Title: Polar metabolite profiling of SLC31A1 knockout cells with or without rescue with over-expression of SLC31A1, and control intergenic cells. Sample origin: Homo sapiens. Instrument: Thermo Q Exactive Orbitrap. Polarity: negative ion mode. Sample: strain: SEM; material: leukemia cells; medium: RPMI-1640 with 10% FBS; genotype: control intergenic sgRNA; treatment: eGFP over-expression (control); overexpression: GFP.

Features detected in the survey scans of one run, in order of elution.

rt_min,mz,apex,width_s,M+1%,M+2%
11.72,161.009,1.1e6,8,-,-
11.75,194.906,3.3e6,11,-,-
11.75,297.912,2.8e6,4,10,-
11.75,201.004,2.6e6,10,-,-
11.75,362.994,1.1e6,4,16,-
11.75,272.883,9.5e5,4,-,-
11.75,133.014,9.1e5,7,-,-
11.75,195.906,6.4e5,5,-,-
11.83,252.983,4.3e6,4,2,3
11.83,360.971,1.9e6,5,11,6
11.83,330.961,1.6e6,4,11,7
11.83,313.004,1.5e6,6,6,1
11.83,219.015,1.5e6,5,-,-
11.83,297.912,1.4e6,4,-,-
11.83,251.987,1.0e6,4,-,-
11.83,306.940,9.3e5,4,-,-
11.83,362.993,7.2e5,5,-,-
11.83,363.938,6.0e5,5,15,-
11.85,281.997,1.9e6,5,-,-
11.85,426.938,8.2e5,5,-,-
11.86,367.033,4.1e6,3,-,-
11.86,395.028,3.6e6,4,-,-
11.86,336.026,2.4e6,3,-,-
11.86,237.025,2.4e6,5,7,2
11.86,88.988,2.0e6,7,-,-
11.86,306.016,1.9e6,4,-,-
11.86,306.986,1.7e6,5,-,-
11.86,277.001,1.2e6,4,-,-
11.86,117.019,1.2e6,7,-,-
11.86,366.037,1.1e6,3,-,-
11.86,275.014,7.9e5,5,-,-
11.86,397.043,6.9e5,3,-,-
11.91,335.007,4.8e6,5,-,-
11.91,393.013,4.7e6,5,12,-
11.91,76.970,4.2e6,7,-,-
11.91,105.019,4.0e6,10,-,-
11.91,422.027,2.8e6,5,-,-
11.91,95.980,2.7e6,7,-,-
11.91,207.015,2.4e6,7,-,-
11.91,364.021,2.1e6,3,-,-
11.91,80.965,1.9e6,10,-,-
11.91,96.978,1.8e6,8,-,-
11.91,237.025,1.7e6,4,-,-
11.91,257.982,1.3e6,5,-,-
11.91,334.011,1.1e6,5,-,-
11.91,96.970,1.0e6,7,-,-
11.91,392.016,1.0e6,5,-,-
11.91,205.016,9.9e5,16,-,-
11.91,75.009,7.1e5,10,-,-
11.91,351.038,7.0e5,9,-,-
11.91,163.025,6.5e5,7,-,-
11.93,336.026,2.6e6,4,-,-
11.93,306.015,1.7e6,4,-,-
11.93,246.990,1.7e6,4,6,-
11.93,394.032,1.4e6,4,-,-
11.93,396.960,9.9e5,4,-,-
11.93,425.039,6.4e5,4,28,-
11.93,321.027,6.1e5,4,11,-
11.93,293.033,5.8e5,9,15,-
11.94,165.040,3.4e6,10,5,-
11.94,209.030,2.6e6,8,-,-
11.94,100.988,2.1e6,8,-,-
11.94,276.005,2.1e6,13,-,-
11.94,366.037,2.0e6,4,-,-
11.94,397.043,1.7e6,4,11,-
11.94,99.009,1.2e6,7,-,-
11.94,243.895,9.2e5,5,-,-
11.94,362.993,8.0e5,3,-,-
11.94,426.937,8.0e5,3,-,-
11.94,297.912,7.0e5,3,-,-
11.94,305.069,6.8e5,7,29,-
12.00,106.041,1.2e6,7,-,-
12.00,122.036,8.9e5,7,-,-
12.02,304.996,4.7e6,3,9,-
12.02,298.917,3.9e6,7,8,6
12.02,148.955,3.2e6,10,-,-
12.02,393.013,3.1e6,3,-,-
12.02,233.011,2.5e6,3,7,-
12.02,165.040,2.0e6,16,-,-
12.02,335.007,1.8e6,3,-,-
12.02,505.989,1.5e6,3,-,-
12.02,422.027,1.4e6,3,-,-
12.02,304.000,1.1e6,3,-,-
12.02,392.017,7.8e5,3,-,-
12.05,204.980,9.2e5,10,-,-
12.08,304.996,4.7e6,4,-,-
12.08,393.013,4.2e6,5,12,-
12.08,505.989,3.0e6,3,8,3
12.08,394.032,3.0e6,3,-,-
12.08,510.957,2.9e6,3,20,3
12.08,422.027,2.1e6,3,-,-
12.08,611.146,2.0e6,3,27,12
12.08,335.007,1.9e6,5,12,5
12.08,503.056,1.8e6,3,15,6
12.08,425.039,1.7e6,3,-,-
12.08,364.021,1.7e6,3,-,-
12.08,263.022,1.6e6,5,11,-
12.08,594.927,1.5e6,3,27,12
12.08,402.996,1.3e6,6,8,-
12.08,154.947,1.2e6,7,-,-
12.08,321.027,1.0e6,5,15,-
12.08,379.033,9.8e5,4,13,-
12.08,392.017,9.3e5,5,-,-
12.08,232.925,8.0e5,4,-,-
12.08,138.986,7.4e5,7,-,-
12.08,229.986,7.3e5,3,-,-
12.08,509.961,7.3e5,4,-,-
12.08,381.049,7.1e5,4,-,-
12.08,323.043,6.9e5,4,-,-
12.08,353.054,6.4e5,4,-,-
12.08,232.015,6.2e5,3,-,-
12.08,161.026,6.1e5,8,-,-
12.08,565.049,5.7e5,4,16,-
12.08,293.033,5.6e5,4,-,-
12.10,349.022,1.2e6,5,9,-
12.10,363.002,2.2e6,4,-,-
12.10,207.015,1.6e6,10,-,-
12.10,132.995,1.6e6,11,-,-
12.10,179.056,1.6e6,20,-,-
12.10,251.962,1.3e6,10,23,-
12.10,110.970,1.2e6,8,-,-
12.10,163.025,1.1e6,11,-,-
12.10,319.012,6.9e5,3,-,-
12.10,146.046,6.8e5,10,-,-
12.10,362.006,6.6e5,4,-,-
12.12,288.950,4.1e6,9,-,-
12.12,243.895,1.7e6,8,-,-
12.12,270.939,1.7e6,10,-,-
12.12,287.954,8.3e5,9,-,-
12.12,588.935,6.1e5,8,26,-
12.12,366.927,5.8e5,10,17,11
12.13,168.984,1.1e6,8,-,-
12.13,109.041,7.8e5,8,-,-
12.13,111.020,6.7e5,11,-,-
12.16,210.972,3.5e6,15,-,-
12.16,166.015,1.1e6,11,-,-
12.16,209.976,8.5e5,13,-,-
12.19,96.960,4.4e6,5,-,-
12.19,235.010,4.4e6,8,8,2
12.19,173.009,4.1e6,11,6,-
12.19,129.019,3.0e6,11,-,-
12.19,133.014,2.4e6,11,-,-
12.19,116.983,1.6e6,8,-,-
12.19,100.934,1.4e6,8,-,-
12.19,99.009,1.3e6,10,-,-
12.19,194.927,1.3e6,7,-,-
12.19,136.040,8.0e5,20,-,-
12.19,155.916,7.8e5,16,-,-
12.19,153.990,7.0e5,8,-,-
12.19,138.988,6.8e5,8,-,-
12.19,234.026,6.3e5,9,-,-
12.19,231.015,6.2e5,11,-,-
12.19,177.004,6.2e5,11,-,-
12.21,281.997,1.8e6,10,-,-
12.21,360.971,1.7e6,10,-,-
12.21,351.038,4.0e6,6,12,2
12.21,393.013,3.5e6,4,-,-
12.21,494.891,3.5e6,3,31,12
12.21,365.017,3.4e6,3,17,-
12.21,504.931,3.4e6,3,21,-
12.21,171.911,2.1e6,11,-,-
12.21,337.023,1.9e6,3,-,-
12.21,307.011,1.8e6,3,9,-
12.21,313.004,1.8e6,15,-,-
12.21,367.033,1.6e6,3,-,-
12.21,304.996,1.6e6,3,-,-
12.21,335.007,1.5e6,4,-,-
12.21,394.032,1.4e6,3,-,-
12.21,422.027,1.3e6,4,-,-
12.21,349.022,1.2e6,3,-,-
12.21,350.042,1.1e6,5,-,-
12.21,505.990,1.0e6,3,-,-
12.21,379.033,9.8e5,3,-,-
12.21,442.018,9.5e5,3,12,-
12.21,364.991,9.5e5,10,-,-
12.21,321.027,9.4e5,3,-,-
12.21,425.039,9.3e5,3,-,-
12.21,392.016,9.2e5,4,-,-
12.21,369.049,9.2e5,5,9,-
12.21,458.910,8.7e5,3,13,-
12.21,407.028,8.6e5,3,-,-
12.21,790.938,8.4e5,10,-,-
12.21,510.957,8.4e5,3,-,-
12.21,503.056,7.8e5,4,-,-
12.21,364.021,7.6e5,3,-,-
12.21,245.972,7.6e5,11,11,-
12.21,196.885,7.0e5,10,-,-
12.21,588.935,7.0e5,3,-,-
12.21,397.044,6.6e5,3,-,-
12.21,252.983,6.4e5,11,-,-
12.21,199.991,5.8e5,16,-,-
12.21,134.895,5.8e5,10,-,-
12.21,259.984,5.7e5,3,-,-
12.24,111.009,3.5e6,7,-,-
12.29,275.014,3.7e6,9,14,6
12.29,426.938,3.5e6,4,13,17
12.29,154.947,9.0e5,8,-,-
12.31,297.912,2.8e6,11,-,-
12.31,362.993,2.6e6,5,17,-
12.31,371.975,2.2e6,5,-,-
